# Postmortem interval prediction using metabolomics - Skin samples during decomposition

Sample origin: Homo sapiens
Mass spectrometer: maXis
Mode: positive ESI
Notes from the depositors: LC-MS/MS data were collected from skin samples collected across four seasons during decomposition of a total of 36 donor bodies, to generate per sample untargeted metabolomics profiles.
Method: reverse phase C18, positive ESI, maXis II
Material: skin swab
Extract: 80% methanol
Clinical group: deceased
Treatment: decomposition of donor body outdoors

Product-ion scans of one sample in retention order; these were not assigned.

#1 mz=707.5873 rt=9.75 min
Mz:157.095 | height:13 / Mz:159.100 | height:17 / Mz:165.130 | height:21 / Mz:187.147 | height:19 / Mz:195.097 | height:15 / Mz:206.103 | height:12 / Mz:209.102 | height:13 / Mz:271.204 | height:14 / Mz:283.261 | height:14 / Mz:284.255 | height:13 / Mz:292.262 | height:17 / Mz:365.127 | height:100 / Mz:366.121 | height:33 / Mz:366.153 | height:21 / Mz:367.138 | height:14 / Mz:390.002 | height:15 / Mz:408.347 | height:14 / Mz:410.363 | height:19 / Mz:427.174 | height:15 / Mz:427.342 | height:14 / Mz:437.226 | height:12 / Mz:485.262 | height:20 / Mz:497.342 | height:15 / Mz:538.302 | height:13 / Mz:553.422 | height:14 / Mz:704.511 | height:15 / Mz:704.547 | height:14 / Mz:705.565 | height:19

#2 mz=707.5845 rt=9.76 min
Mz:117.092 | height:4 / Mz:117.109 | height:5 / Mz:157.128 | height:5 / Mz:171.144 | height:6 / Mz:233.107 | height:4 / Mz:247.241 | height:6 / Mz:260.202 | height:5 / Mz:263.247 | height:5 / Mz:265.138 | height:5 / Mz:267.147 | height:4 / Mz:295.188 | height:4 / Mz:297.226 | height:5 / Mz:298.194 | height:6 / Mz:309.268 | height:4 / Mz:311.286 | height:3 / Mz:365.016 | height:4 / Mz:365.133 | height:26 / Mz:366.151 | height:7 / Mz:383.378 | height:4 / Mz:395.067 | height:4 / Mz:411.261 | height:6 / Mz:415.160 | height:4 / Mz:485.327 | height:7 / Mz:569.415 | height:5 / Mz:705.473 | height:5 / Mz:705.538 | height:8 / Mz:705.589 | height:7 / Mz:707.582 | height:100

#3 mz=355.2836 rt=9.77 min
Mz:354.302 | height:15 / Mz:355.276 | height:100

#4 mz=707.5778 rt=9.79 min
Mz:135.119 | height:4 / Mz:161.112 | height:4 / Mz:175.116 | height:4 / Mz:177.125 | height:5 / Mz:207.143 | height:4 / Mz:215.166 | height:5 / Mz:229.134 | height:4 / Mz:267.128 | height:3 / Mz:292.230 | height:4 / Mz:293.358 | height:3 / Mz:309.145 | height:4 / Mz:310.210 | height:4 / Mz:329.322 | height:6 / Mz:337.109 | height:7 / Mz:365.018 | height:4 / Mz:365.054 | height:5 / Mz:365.136 | height:44 / Mz:366.137 | height:22 / Mz:411.359 | height:5 / Mz:429.369 | height:3 / Mz:465.355 | height:4 / Mz:493.340 | height:4 / Mz:568.351 | height:4 / Mz:569.437 | height:3 / Mz:597.426 | height:3 / Mz:652.592 | height:5 / Mz:705.581 | height:5 / Mz:707.580 | height:100

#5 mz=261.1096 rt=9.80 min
Mz:225.163 | height:10 / Mz:261.109 | height:100

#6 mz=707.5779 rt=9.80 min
Mz:159.116 | height:3 / Mz:161.042 | height:4 / Mz:161.129 | height:4 / Mz:184.057 | height:4 / Mz:197.101 | height:3 / Mz:215.119 | height:4 / Mz:227.202 | height:3 / Mz:252.236 | height:4 / Mz:267.161 | height:5 / Mz:275.198 | height:5 / Mz:309.259 | height:4 / Mz:310.302 | height:3 / Mz:311.190 | height:3 / Mz:312.287 | height:5 / Mz:338.112 | height:7 / Mz:365.068 | height:5 / Mz:365.130 | height:33 / Mz:366.125 | height:8 / Mz:367.130 | height:4 / Mz:393.334 | height:4 / Mz:397.346 | height:4 / Mz:454.339 | height:4 / Mz:471.384 | height:4 / Mz:504.375 | height:3 / Mz:663.365 | height:3 / Mz:704.534 | height:4 / Mz:705.585 | height:3 / Mz:707.576 | height:100

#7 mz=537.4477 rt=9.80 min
Mz:199.144 | height:7 / Mz:264.257 | height:10 / Mz:285.813 | height:4 / Mz:318.793 | height:10 / Mz:337.821 | height:6 / Mz:352.749 | height:2 / Mz:355.812 | height:3 / Mz:363.800 | height:7 / Mz:381.817 | height:5 / Mz:426.728 | height:4 / Mz:426.789 | height:3 / Mz:453.778 | height:4 / Mz:489.815 | height:5 / Mz:491.821 | height:3 / Mz:502.381 | height:3 / Mz:520.348 | height:4 / Mz:522.449 | height:3 / Mz:535.398 | height:5 / Mz:537.452 | height:100

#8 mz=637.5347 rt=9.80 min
Mz:109.065 | height:5 / Mz:175.145 | height:4 / Mz:191.178 | height:5 / Mz:203.116 | height:6 / Mz:214.167 | height:5 / Mz:219.210 | height:6 / Mz:241.197 | height:9 / Mz:248.194 | height:5 / Mz:266.195 | height:6 / Mz:283.259 | height:5 / Mz:296.258 | height:5 / Mz:323.166 | height:4 / Mz:325.130 | height:5 / Mz:325.210 | height:5 / Mz:326.187 | height:7 / Mz:337.106 | height:10 / Mz:339.104 | height:6 / Mz:352.244 | height:7 / Mz:465.388 | height:6 / Mz:570.396 | height:6 / Mz:590.014 | height:5 / Mz:617.507 | height:9 / Mz:621.556 | height:5 / Mz:634.566 | height:5 / Mz:635.217 | height:4 / Mz:635.527 | height:9 / Mz:635.575 | height:4 / Mz:637.534 | height:100

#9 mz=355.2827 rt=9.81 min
Mz:297.287 | height:20 / Mz:355.286 | height:100

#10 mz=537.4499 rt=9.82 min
Mz:170.140 | height:6 / Mz:207.101 | height:6 / Mz:233.077 | height:7 / Mz:248.788 | height:6 / Mz:269.016 | height:6 / Mz:294.752 | height:5 / Mz:301.813 | height:7 / Mz:325.181 | height:4 / Mz:348.356 | height:4 / Mz:363.774 | height:9 / Mz:363.803 | height:5 / Mz:381.813 | height:3 / Mz:406.398 | height:2 / Mz:426.797 | height:5 / Mz:489.797 | height:8 / Mz:517.295 | height:6 / Mz:517.465 | height:5 / Mz:534.484 | height:4 / Mz:535.461 | height:5 / Mz:537.450 | height:100

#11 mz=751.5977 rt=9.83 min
Mz:117.093 | height:12 / Mz:144.035 | height:5 / Mz:155.101 | height:4 / Mz:229.134 | height:5 / Mz:255.200 | height:6 / Mz:262.249 | height:4 / Mz:285.210 | height:5 / Mz:287.157 | height:5 / Mz:295.150 | height:5 / Mz:311.270 | height:5 / Mz:357.190 | height:5 / Mz:407.373 | height:4 / Mz:438.290 | height:6 / Mz:449.291 | height:6 / Mz:456.328 | height:4 / Mz:465.268 | height:5 / Mz:467.328 | height:7 / Mz:477.398 | height:4 / Mz:489.345 | height:4 / Mz:598.390 | height:5 / Mz:611.375 | height:7 / Mz:614.421 | height:4 / Mz:664.457 | height:4 / Mz:681.516 | height:4 / Mz:737.644 | height:5 / Mz:749.567 | height:7 / Mz:749.669 | height:5 / Mz:751.601 | height:100

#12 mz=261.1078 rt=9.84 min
Mz:189.121 | height:10 / Mz:261.107 | height:100

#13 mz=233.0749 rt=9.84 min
Mz:125.865 | height:100 / Mz:168.503 | height:90

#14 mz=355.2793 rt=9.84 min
Mz:95.081 | height:15 / Mz:153.057 | height:9 / Mz:163.056 | height:15 / Mz:203.062 | height:16 / Mz:277.927 | height:6 / Mz:281.224 | height:11 / Mz:311.158 | height:9 / Mz:347.219 | height:12 / Mz:355.275 | height:100

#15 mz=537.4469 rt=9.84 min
Mz:111.118 | height:7 / Mz:233.201 | height:11 / Mz:253.220 | height:10 / Mz:262.251 | height:4 / Mz:264.267 | height:9 / Mz:267.809 | height:7 / Mz:276.754 | height:5 / Mz:282.300 | height:8 / Mz:284.189 | height:6 / Mz:298.872 | height:7 / Mz:308.815 | height:7 / Mz:318.803 | height:5 / Mz:337.095 | height:5 / Mz:363.788 | height:6 / Mz:408.777 | height:10 / Mz:489.773 | height:5 / Mz:490.843 | height:5 / Mz:491.764 | height:5 / Mz:493.262 | height:8 / Mz:520.509 | height:11 / Mz:534.523 | height:3 / Mz:535.408 | height:7 / Mz:537.443 | height:100

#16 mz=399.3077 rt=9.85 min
Mz:111.116 | height:13 / Mz:187.141 | height:17 / Mz:329.017 | height:9 / Mz:337.015 | height:14 / Mz:340.048 | height:6 / Mz:341.679 | height:5 / Mz:357.190 | height:12 / Mz:378.358 | height:5 / Mz:380.980 | height:10 / Mz:397.215 | height:6 / Mz:397.271 | height:7 / Mz:397.324 | height:11 / Mz:397.343 | height:13 / Mz:397.374 | height:10 / Mz:397.423 | height:9 / Mz:399.304 | height:100

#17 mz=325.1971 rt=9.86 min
Mz:279.221 | height:11 / Mz:279.912 | height:11 / Mz:283.049 | height:3 / Mz:323.130 | height:7 / Mz:323.143 | height:12 / Mz:325.197 | height:100

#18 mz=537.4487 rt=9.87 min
Mz:227.019 | height:4 / Mz:244.798 | height:6 / Mz:252.157 | height:5 / Mz:264.265 | height:45 / Mz:266.259 | height:7 / Mz:279.234 | height:6 / Mz:280.852 | height:5 / Mz:282.247 | height:5 / Mz:283.203 | height:4 / Mz:310.802 | height:6 / Mz:318.789 | height:5 / Mz:331.360 | height:7 / Mz:332.294 | height:3 / Mz:363.748 | height:8 / Mz:426.784 | height:8 / Mz:461.191 | height:3 / Mz:471.304 | height:4 / Mz:471.809 | height:5 / Mz:502.498 | height:4 / Mz:518.392 | height:5 / Mz:520.461 | height:9 / Mz:520.531 | height:14 / Mz:520.855 | height:6 / Mz:521.491 | height:5 / Mz:535.211 | height:8 / Mz:535.300 | height:7 / Mz:535.436 | height:5 / Mz:537.446 | height:100

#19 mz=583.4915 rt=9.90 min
Mz:218.913 | height:3 / Mz:245.213 | height:2 / Mz:267.130 | height:4 / Mz:267.154 | height:8 / Mz:287.264 | height:1 / Mz:299.195 | height:2 / Mz:301.190 | height:1 / Mz:303.166 | height:3 / Mz:326.219 | height:3 / Mz:337.079 | height:4 / Mz:376.147 | height:2 / Mz:412.948 | height:1 / Mz:424.393 | height:2 / Mz:478.387 | height:2 / Mz:487.880 | height:6 / Mz:565.457 | height:4 / Mz:575.573 | height:2 / Mz:576.387 | height:1 / Mz:579.781 | height:2 / Mz:579.872 | height:1 / Mz:580.452 | height:3 / Mz:580.498 | height:3 / Mz:580.892 | height:2 / Mz:581.410 | height:5 / Mz:581.475 | height:27 / Mz:583.492 | height:100
